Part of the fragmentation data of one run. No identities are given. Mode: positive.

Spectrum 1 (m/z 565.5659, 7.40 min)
281.2817 22
282.2671 91
283.2701 20
284.2837 5
299.2927 23
300.2994 7
309.3152 16
310.3003 100
311.3024 25
312.3098 6
327.3273 17
565.5642 7

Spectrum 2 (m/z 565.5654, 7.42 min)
281.2818 11
282.2669 100
283.2702 14
284.2772 7
299.2932 10
300.2948 8
309.3144 20
310.3006 81
311.3010 22
312.3181 3
327.3247 15
565.5646 4

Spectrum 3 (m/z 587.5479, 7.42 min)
158.9377 1
184.8704 2
437.1844 2
558.0095 5
587.5487 100

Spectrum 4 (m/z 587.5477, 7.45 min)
80.9158 1
437.1861 2
475.9876 1
558.0146 4
585.3131 1
586.0455 1
587.5481 100

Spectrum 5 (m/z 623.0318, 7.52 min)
289.9319 8
331.9433 14
351.9497 10
393.9627 23
413.9700 13
415.9659 13
455.9836 19
457.9795 6
475.9911 21
477.9847 39
540.0035 100
541.0071 9
558.0148 33
623.0315 89

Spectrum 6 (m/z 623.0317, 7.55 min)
289.9299 8
331.9435 14
351.9501 10
393.9638 26
413.9706 15
415.9660 16
455.9838 20
457.9777 7
475.9901 22
477.9858 39
540.0043 100
541.0082 10
558.0149 32
623.0319 78

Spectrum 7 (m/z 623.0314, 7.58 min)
289.9299 7
331.9429 10
351.9512 9
353.9473 6
393.9635 25
413.9716 13
415.9667 11
455.9836 19
475.9903 23
477.9857 43
540.0040 100
541.0082 8
558.0155 31
623.0313 87

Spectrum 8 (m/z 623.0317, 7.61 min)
289.9312 7
331.9438 13
351.9509 7
353.9496 5
393.9641 26
413.9716 14
415.9673 14
455.9824 21
475.9902 23
477.9854 39
540.0040 100
541.0075 12
558.0156 30
623.0317 81

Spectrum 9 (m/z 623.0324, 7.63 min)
289.9323 6
331.9438 13
351.9515 9
393.9637 26
413.9706 15
415.9672 14
455.9852 23
457.9810 6
475.9894 22
477.9864 38
540.0039 100
541.0088 10
558.0150 32
623.0313 81

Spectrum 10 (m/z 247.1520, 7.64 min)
83.0295 4
107.0314 14
120.0529 8
124.0599 100
125.0647 6
148.0630 29
149.0652 4
154.0505 7
165.0932 11
189.0927 5

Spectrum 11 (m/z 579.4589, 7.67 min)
197.0652 5
281.1976 15
299.2523 13
301.2494 5
337.1586 5
577.4796 5
579.4587 100

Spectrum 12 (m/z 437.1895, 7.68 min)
179.0454 5
229.1346 5
265.0942 5
267.0969 11
326.1978 10
435.2094 5
437.1876 100

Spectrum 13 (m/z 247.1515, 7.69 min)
107.0324 9
120.0558 7
124.0599 100
125.0657 5
148.0631 24
154.0500 5
165.0919 13

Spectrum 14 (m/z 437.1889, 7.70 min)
137.0342 6
267.0999 12
326.2045 6
435.1845 6
437.1893 100

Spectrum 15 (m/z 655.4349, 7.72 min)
123.0132 4
255.1251 5
311.2857 5
417.2361 4
445.2629 30
446.2689 10
447.2954 3
460.2913 74
461.2960 29
462.2978 6
467.4110 5
478.3028 7
655.4349 100

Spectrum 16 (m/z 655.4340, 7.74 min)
255.1150 3
443.2876 4
445.2686 29
446.2705 9
460.2910 100
461.2944 36
462.2938 5
478.3028 5
655.4352 99

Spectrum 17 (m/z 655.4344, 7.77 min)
255.1201 4
267.1040 3
283.2482 4
417.2314 4
443.2863 8
445.2682 35
446.2703 11
447.2725 3
460.2900 100
461.2928 40
462.3008 7
478.2945 4
655.4336 94

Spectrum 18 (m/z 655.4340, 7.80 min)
228.1322 4
311.2850 3
417.2295 3
443.2878 4
445.2654 29
446.2711 13
447.2730 4
460.2917 95
461.2929 27
462.2956 6
655.4320 100

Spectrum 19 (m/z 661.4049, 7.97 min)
95.0526 5
194.9837 100
195.9874 9
467.4051 17
468.4067 16
495.2637 6
535.4299 15
551.3202 9
593.4736 6
607.3942 5
659.4979 5
661.4080 15

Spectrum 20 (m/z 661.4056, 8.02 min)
97.0702 6
109.0720 7
175.0125 5
194.9834 100
195.9835 6
196.9775 8
467.4039 14
468.4189 12
489.3850 7
495.2632 5
535.4250 5
659.5349 7
661.4007 13

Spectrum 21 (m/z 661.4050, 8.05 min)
176.9741 5
184.8652 6
193.0620 5
194.9827 100
195.9875 6
439.1960 6
467.4084 21
468.4113 16
495.2686 10
607.4899 8

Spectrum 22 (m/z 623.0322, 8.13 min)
289.9294 9
331.9438 14
351.9516 10
393.9626 23
413.9691 14
415.9651 15
455.9837 20
457.9803 7
475.9892 19
477.9859 40
540.0034 100
541.0045 14
558.0153 36
623.0312 99

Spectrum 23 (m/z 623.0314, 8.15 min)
289.9324 6
329.9481 5
331.9436 11
351.9548 7
393.9639 24
413.9713 14
415.9661 15
455.9827 21
475.9906 20
477.9867 35
540.0045 100
541.0063 6
558.0173 34
623.0319 80

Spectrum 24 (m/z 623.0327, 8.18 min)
269.9245 7
289.9324 7
331.9432 11
351.9511 10
393.9631 23
413.9734 11
415.9654 17
455.9832 17
475.9904 24
477.9867 43
540.0045 100
541.0065 10
558.0144 31
623.0318 73

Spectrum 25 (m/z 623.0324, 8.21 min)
289.9317 8
331.9444 17
351.9523 10
393.9637 26
395.9561 7
413.9721 14
415.9677 14
455.9831 13
475.9903 29
477.9861 45
540.0048 100
541.0032 7
558.0145 35
623.0324 100

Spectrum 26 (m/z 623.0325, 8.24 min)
289.9300 10
331.9442 12
351.9516 9
393.9648 24
395.9598 7
413.9716 14
415.9655 14
455.9834 21
475.9902 25
477.9857 37
540.0044 98
541.0064 10
558.0160 37
623.0317 100

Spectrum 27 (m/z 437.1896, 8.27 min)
158.9386 5
183.1271 5
267.0998 5
371.1467 6
435.2138 11
437.1880 100

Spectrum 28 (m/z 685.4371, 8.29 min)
685.4373 100

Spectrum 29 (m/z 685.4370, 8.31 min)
685.4371 100

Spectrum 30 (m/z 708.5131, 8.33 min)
439.1957 24
440.2011 6
495.2623 80
496.2669 28
497.2682 5
551.3276 96
552.3329 32
553.3334 6
607.3901 100
608.3942 45
609.4001 7
663.4537 62
664.4571 31
665.4595 6

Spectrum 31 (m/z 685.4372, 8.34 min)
685.4372 100

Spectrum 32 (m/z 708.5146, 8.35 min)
439.1996 15
440.1944 3
495.2644 100
496.2628 30
497.2688 6
551.3255 82
552.3290 35
553.3374 9
607.3906 78
608.3931 45
609.3979 9
663.4555 64
664.4564 35
665.4619 6

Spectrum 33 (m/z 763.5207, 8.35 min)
101.0408 100
102.0412 5
184.8678 6
221.0944 5
551.3301 16
607.3885 17
663.4531 8
664.4433 9

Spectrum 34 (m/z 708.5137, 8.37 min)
439.1964 16
440.1994 5
495.2621 80
496.2673 32
497.2656 7
551.3256 100
552.3303 36
553.3342 8
607.3895 82
608.3974 38
609.3938 7
663.4543 58
664.4567 27
665.4628 7

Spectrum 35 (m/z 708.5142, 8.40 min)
439.2005 18
440.1957 4
495.2633 98
496.2656 29
551.3270 100
552.3326 38
553.3348 9
563.4559 4
607.3915 78
608.3948 40
609.3958 8
663.4547 73
664.4569 39
665.4734 6

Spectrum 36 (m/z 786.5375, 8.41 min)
105.0396 30
106.0450 5
122.0692 41
124.0599 100
125.0610 10
439.1971 7
495.2634 40
496.2670 16
551.3279 55
552.3313 19
607.3923 56
608.3903 20
663.4547 38
664.4611 26

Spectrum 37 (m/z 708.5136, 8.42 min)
439.2011 17
440.2021 6
495.2635 100
496.2667 32
497.2691 7
551.3281 98
552.3320 37
553.3365 12
607.3913 86
608.3923 38
609.3950 11
663.4557 63
664.4568 30
665.4559 8

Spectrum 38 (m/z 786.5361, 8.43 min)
105.0405 28
122.0692 44
124.0597 100
125.0629 11
439.1995 7
495.2611 39
496.2678 17
551.3275 43
552.3297 14
553.3310 3
607.3894 49
608.3955 25
663.4565 31
664.4605 22

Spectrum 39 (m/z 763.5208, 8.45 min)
71.9466 5
101.0407 100
102.0438 12
102.0975 14
226.9340 6
495.2602 8
551.3339 10
552.3273 7
663.4491 9
664.4604 6

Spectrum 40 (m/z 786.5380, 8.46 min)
105.0404 27
122.0684 40
124.0597 100
125.0587 13
439.1917 9
495.2636 32
496.2625 16
551.3264 55
552.3287 19
563.4599 9
607.3912 61
608.3983 18
663.4535 42
664.4559 24

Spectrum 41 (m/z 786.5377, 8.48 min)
105.0405 38
122.0687 30
123.0673 6
124.0597 100
125.0595 10
495.2621 44
496.2661 11
551.3291 47
552.3301 21
607.3911 46
608.3927 25
609.4012 6
663.4567 31
664.4578 17

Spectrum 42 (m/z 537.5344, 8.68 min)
90.9436 5
158.9418 5
256.2513 5
281.2829 17
282.2669 100
283.2686 27
299.2929 15
300.2971 5
311.2842 5

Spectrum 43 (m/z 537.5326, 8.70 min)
90.9458 4
158.9412 8
256.2475 7
281.2807 18
282.2675 100
283.2716 27
284.2786 5
299.2929 17
300.2934 3
311.2810 6

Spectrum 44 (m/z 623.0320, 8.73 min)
226.9327 8
331.9419 11
351.9540 8
393.9624 22
413.9676 17
415.9634 12
455.9826 19
457.9779 10
475.9911 24
477.9863 34
540.0041 100
541.0084 9
558.0124 40
623.0316 96

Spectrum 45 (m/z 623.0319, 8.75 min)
269.9237 9
289.9315 15
331.9442 16
393.9618 23
413.9708 15
415.9711 13
455.9817 17
457.9814 9
475.9901 18
477.9851 44
540.0026 100
541.0101 12
558.0167 35
623.0329 92

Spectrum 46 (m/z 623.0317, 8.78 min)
289.9282 10
331.9440 9
333.9425 9
351.9509 9
353.9493 8
393.9661 26
413.9701 18
415.9680 15
455.9834 26
475.9880 22
477.9852 44
540.0026 83
558.0146 34
623.0311 100

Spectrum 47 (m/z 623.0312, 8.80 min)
269.9241 7
329.9448 7
331.9444 9
353.9438 8
393.9640 24
413.9676 13
415.9653 19
455.9847 19
457.9796 8
475.9873 23
477.9872 36
540.0048 100
558.0133 43
623.0293 90

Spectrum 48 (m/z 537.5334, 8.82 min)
90.9444 5
123.0138 4
132.9617 4
158.9425 14
226.9334 7
237.0925 4
256.2469 16
281.2868 22
282.2664 100
283.2710 25
284.2763 4
299.2945 11
300.3008 6
311.2842 6

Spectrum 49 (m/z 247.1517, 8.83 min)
83.0261 4
107.0312 12
124.0598 100
125.0632 6
148.0625 20
165.0906 9

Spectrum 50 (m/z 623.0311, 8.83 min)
287.9345 7
289.9339 7
331.9404 11
351.9509 8
393.9643 24
413.9723 12
415.9653 13
455.9823 25
475.9898 21
477.9868 38
540.0045 100
541.0027 8
558.0168 35
623.0315 81

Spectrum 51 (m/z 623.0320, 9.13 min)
331.9437 10
351.9525 8
393.9651 20
395.9594 6
413.9727 14
415.9669 15
455.9849 20
457.9783 6
475.9906 25
477.9848 37
540.0047 100
541.0064 10
558.0132 31
623.0320 81

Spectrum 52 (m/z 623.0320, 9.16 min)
289.9292 9
331.9439 13
351.9535 8
393.9650 24
413.9712 12
415.9664 17
455.9816 22
457.9765 7
475.9882 23
477.9854 44
540.0035 100
541.0059 8
558.0149 34
623.0311 99

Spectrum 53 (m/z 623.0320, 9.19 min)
289.9320 7
329.9488 6
331.9437 10
351.9505 8
393.9642 21
413.9715 12
415.9678 15
455.9845 21
457.9808 6
475.9897 19
477.9856 38
540.0043 100
558.0143 35
623.0305 79

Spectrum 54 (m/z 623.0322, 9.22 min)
289.9305 9
331.9440 10
351.9498 9
393.9637 24
413.9711 16
415.9652 16
455.9823 22
457.9836 9
475.9904 27
477.9853 40
540.0038 100
541.0062 10
558.0154 41
623.0314 95

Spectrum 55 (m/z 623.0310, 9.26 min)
200.9328 6
331.9442 7
351.9517 7
393.9646 21
413.9719 13
415.9663 12
455.9839 19
457.9756 7
475.9888 20
477.9854 44
540.0050 100
541.0045 10
558.0164 32
623.0322 91

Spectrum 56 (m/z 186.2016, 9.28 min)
72.0457 4
74.0620 12
186.2014 100

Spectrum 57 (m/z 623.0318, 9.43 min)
289.9309 8
331.9438 11
351.9503 9
393.9636 24
413.9699 14
415.9650 13
455.9828 21
457.9793 7
475.9909 21
477.9856 38
540.0035 100
541.0063 9
558.0162 34
623.0318 87

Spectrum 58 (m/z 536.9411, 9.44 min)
70.0305 20
84.0488 18
120.0531 20
129.0755 36
136.0494 19
166.0635 11
169.1124 37
197.1084 18
226.1392 27
240.1192 11
263.1252 100
264.1270 32
326.1662 11
389.1798 12

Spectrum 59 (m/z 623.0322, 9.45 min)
289.9312 6
331.9443 11
351.9510 10
393.9640 21
413.9705 15
415.9668 13
455.9834 20
457.9780 6
475.9890 24
477.9850 39
540.0032 100
541.0059 9
558.0151 33
623.0315 88

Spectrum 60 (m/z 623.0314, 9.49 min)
289.9298 7
331.9440 12
351.9498 8
393.9644 25
413.9700 13
415.9667 16
455.9818 20
457.9774 6
475.9903 23
477.9852 39
540.0042 100
541.0063 11
558.0143 33
623.0310 91

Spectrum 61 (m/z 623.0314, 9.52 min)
289.9295 6
331.9444 12
351.9512 9
393.9644 22
413.9711 16
415.9668 13
455.9834 19
457.9772 7
475.9910 23
477.9854 37
540.0037 100
541.0076 10
558.0154 34
623.0310 99

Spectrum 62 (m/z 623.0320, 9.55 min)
289.9307 6
331.9441 11
351.9517 7
393.9640 23
413.9712 15
415.9657 13
455.9826 19
457.9775 7
475.9893 21
477.9849 34
540.0043 100
541.0049 9
558.0144 33
623.0312 90

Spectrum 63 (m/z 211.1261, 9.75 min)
70.0295 78
72.0086 23
86.0647 23
98.0293 70
104.9833 19
114.0631 36
122.9963 33
130.9749 26
138.1018 71
153.0417 29
154.0505 100
164.9618 19
183.1290 68
211.1251 99

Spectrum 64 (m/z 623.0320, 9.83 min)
289.9315 7
331.9439 13
351.9505 9
393.9631 24
413.9707 16
415.9664 13
455.9822 21
457.9798 7
475.9897 23
477.9854 42
540.0040 100
541.0063 9
558.0148 34
623.0312 89

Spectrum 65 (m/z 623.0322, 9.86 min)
289.9305 7
331.9441 14
351.9503 9
393.9635 25
413.9710 15
415.9659 14
455.9831 21
457.9781 7
475.9904 22
477.9854 40
540.0040 100
541.0056 9
558.0140 36
623.0318 91

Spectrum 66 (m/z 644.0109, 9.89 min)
70.0294 5
127.0564 5
129.0756 11
143.0541 5
171.0528 9
197.1108 9
211.1252 10
241.0017 5
622.0230 15
623.0276 6
644.0096 100

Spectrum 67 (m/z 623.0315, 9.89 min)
289.9318 7
331.9442 10
351.9514 9
393.9637 22
413.9712 14
415.9658 14
455.9828 20
457.9789 7
475.9896 24
477.9854 39
540.0038 100
541.0081 11
558.0150 34
623.0318 97

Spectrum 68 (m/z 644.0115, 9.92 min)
70.0282 8
84.0483 9
171.0518 10
195.0703 5
211.1272 6
315.1313 6
622.0308 23
644.0070 100

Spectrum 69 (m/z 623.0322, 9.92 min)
289.9302 5
331.9449 11
351.9522 8
393.9639 20
413.9700 14
415.9666 13
455.9830 18
457.9795 7
475.9893 21
477.9860 35
540.0043 100
541.0079 9
558.0149 30
623.0319 89

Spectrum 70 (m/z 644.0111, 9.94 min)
120.0518 5
129.0732 6
197.1109 4
622.0236 20
644.0110 100

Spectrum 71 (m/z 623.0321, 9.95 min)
289.9315 6
331.9436 11
351.9503 7
393.9633 22
413.9705 15
415.9671 14
455.9824 18
457.9795 5
475.9894 22
477.9855 38
540.0040 100
541.0052 9
558.0154 33
623.0309 90

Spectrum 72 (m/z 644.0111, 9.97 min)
169.0716 6
197.1100 10
211.1270 9
622.0371 13
644.0115 100

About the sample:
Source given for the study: Skin microbe isolates
MS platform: impact HD
Preparation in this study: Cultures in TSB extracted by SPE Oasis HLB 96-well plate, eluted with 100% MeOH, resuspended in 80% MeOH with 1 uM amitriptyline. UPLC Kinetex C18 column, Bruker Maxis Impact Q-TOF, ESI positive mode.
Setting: human skin isolate
Extract: SPE HLB, 100% MeOH elution
Medium: TSB
Material: culture extract of skin isolate
Study: Human Skin Microbiome Isolates
Accession: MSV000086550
